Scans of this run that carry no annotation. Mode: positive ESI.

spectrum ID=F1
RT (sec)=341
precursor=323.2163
#ProductMz,abundance
60.0795,5
162.1104,100

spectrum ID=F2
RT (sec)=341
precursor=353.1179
#ProductMz,abundance
125.0171,100
140.9873,50
149.9864,50
162.0192,50
162.1158,100
184.0872,50
192.0047,50
192.0203,50
200.0611,100

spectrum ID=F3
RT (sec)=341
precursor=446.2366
#ProductMz,abundance
125.0171,25
128.9536,100
134.0145,25
162.0228,25
164.0233,50
164.0377,25
176.0435,75
184.0910,100
315.0735,25
329.0792,25

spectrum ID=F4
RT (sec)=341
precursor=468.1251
#ProductMz,abundance
125.0123,40
128.9615,40
162.0281,60
176.0398,100
184.0891,80
274.9117,60
315.0660,60
315.0860,60
329.0843,60
337.1425,60

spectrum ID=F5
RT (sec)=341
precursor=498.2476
#ProductMz,abundance
125.0155,25
125.0328,50
128.9552,25
144.9187,25
164.0197,25
176.0379,100
184.0910,100
192.0067,25
275.0469,25
337.1374,75

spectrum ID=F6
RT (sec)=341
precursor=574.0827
#ProductMz,abundance
134.0112,50
136.0540,50
176.0379,50
184.0815,50
328.0222,50
329.0970,50
387.9649,100
387.9843,100
389.0229,100
413.1868,100

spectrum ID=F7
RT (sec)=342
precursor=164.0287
#ProductMz,abundance
43.0155,18
45.0217,14
57.0355,14
58.0653,14
60.0762,23
61.0868,14
62.9804,100
86.0293,18
87.0332,25
105.0366,18

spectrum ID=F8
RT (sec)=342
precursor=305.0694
#ProductMz,abundance
62.9838,27
120.0028,80
164.0323,100

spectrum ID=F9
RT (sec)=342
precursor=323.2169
#ProductMz,abundance
103.0372,6
162.1104,100

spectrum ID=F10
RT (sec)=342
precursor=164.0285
#ProductMz,abundance
43.0193,12
44.0176,6
45.0227,12
60.0773,18
62.9827,100
85.0262,12
86.0346,9
87.0333,21
104.1013,12
105.0439,12

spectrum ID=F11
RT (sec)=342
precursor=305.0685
#ProductMz,abundance
62.9805,10
119.9999,47
164.0307,100

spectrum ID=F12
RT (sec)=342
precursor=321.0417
#ProductMz,abundance
120.0014,33
162.1052,33
164.0325,67
180.0035,100
180.0149,33

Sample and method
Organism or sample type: Homo sapiens
Instrument: ABI Sciex 6600 TripleTOF
Sample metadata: material: Cultured cells; strain: PLC/PRF/5 (PLC) hepatocellular carcinoma cell line; genotype: wild type; chromatography: HILIC; ACQUITY UPLC BEH Amide (100 x 2.1mm,1.7um)
Project: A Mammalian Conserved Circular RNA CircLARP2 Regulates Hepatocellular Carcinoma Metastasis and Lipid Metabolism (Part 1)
